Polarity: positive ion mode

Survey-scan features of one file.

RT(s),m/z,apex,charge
1059,441.299,4.6e1,-
1059,643.584,4.4e1,-
1059,642.596,4.1e1,-
1059,687.655,3.4e1,-
1059,729.705,1.9e1,-
1059,1278.726,2.8e1,-
1059,525.512,2.3e1,-
1059,902.720,2.2e1,-
1060,662.649,8.7e1,-
1060,802.778,7.7e1,-
1060,741.874,6.6e1,-
1060,696.666,5.9e1,-
1060,938.762,5.9e1,-
1060,870.781,5.9e1,-
1060,877.848,5.4e1,-
1060,758.698,4.1e1,-
1060,667.591,3.9e1,-
1060,861.471,3.3e1,-
1060,1314.744,3.3e1,-
1060,413.266,3.1e1,-
1060,625.649,3.1e1,-
1060,559.504,2.5e1,-
1060,708.694,5.6e1,-
1060,537.909,5.5e1,-
1060,609.597,5.4e1,-
1060,1142.722,5.2e1,-
1060,273.169,4.4e1,-
1060,1081.813,3.7e1,-
1060,625.542,3.1e1,-
1061,646.615,7.7e1,-
1061,821.544,7.5e1,-
1061,1042.802,7.2e1,-
1061,696.655,5.0e1,-
1061,716.677,4.8e1,-
1061,1221.740,4.4e1,-
1061,1382.746,3.8e1,-
1061,1346.687,2.9e1,-
1061,974.809,8.8e1,-
1061,636.624,8.5e1,-
1061,566.555,7.6e1,-
1061,664.668,6.8e1,-
1061,1110.786,6.5e1,-
1061,647.610,6.4e1,-
1061,651.655,5.4e1,-
1061,1074.750,5.3e1,-
1061,595.596,5.3e1,-
1061,684.639,4.3e1,-
1061,945.832,4.3e1,-
1061,536.518,4.2e1,-
1061,1081.790,3.9e1,-
1061,1421.826,3.6e1,-
1061,1217.768,3.6e1,-
1061,585.501,3.2e1,-
1061,622.428,3.1e1,-
1061,752.719,2.7e1,-
1061,871.772,2.5e1,-
1061,864.770,2.2e1,-
1061,875.695,1.9e1,-
1062,632.602,9.2e1,1
1062,802.790,5.7e1,-
1062,605.573,5.4e1,-
1062,1149.791,3.7e1,-
1062,754.692,3.0e1,-
1062,907.834,2.7e1,-
1062,532.484,2.6e1,-
1062,1249.725,2.0e1,-
1062,809.865,6.2e1,-
1062,700.659,5.1e1,-
1062,550.521,5.1e1,-
1062,762.733,4.9e1,-
1062,701.655,3.9e1,-
1062,803.807,2.5e1,-
1063,469.926,7.7e1,-
1063,644.597,6.4e1,-
1063,1178.784,5.4e1,-
1063,401.935,5.3e1,-
1063,575.530,4.4e1,-
1063,600.539,4.2e1,-
1063,598.629,3.8e1,-
1063,766.737,3.2e1,-
1063,1285.775,3.0e1,-
1063,764.744,2.9e1,-
1063,903.715,2.7e1,-
1063,796.759,2.5e1,-
1063,496.486,2.5e1,-
1063,446.890,2.2e1,-
1063,1317.725,2.0e1,-
1063,658.617,7.6e1,-
1063,870.773,6.6e1,-
1063,661.627,6.1e1,-
1063,601.541,5.7e1,-
1063,691.659,5.2e1,-
1063,726.676,3.9e1,-
1063,560.504,3.7e1,-
1063,599.529,3.6e1,-
1063,759.687,3.4e1,-
1063,909.774,3.2e1,-
1063,839.848,2.8e1,-
1063,537.518,2.7e1,-
1063,1113.765,2.5e1,-
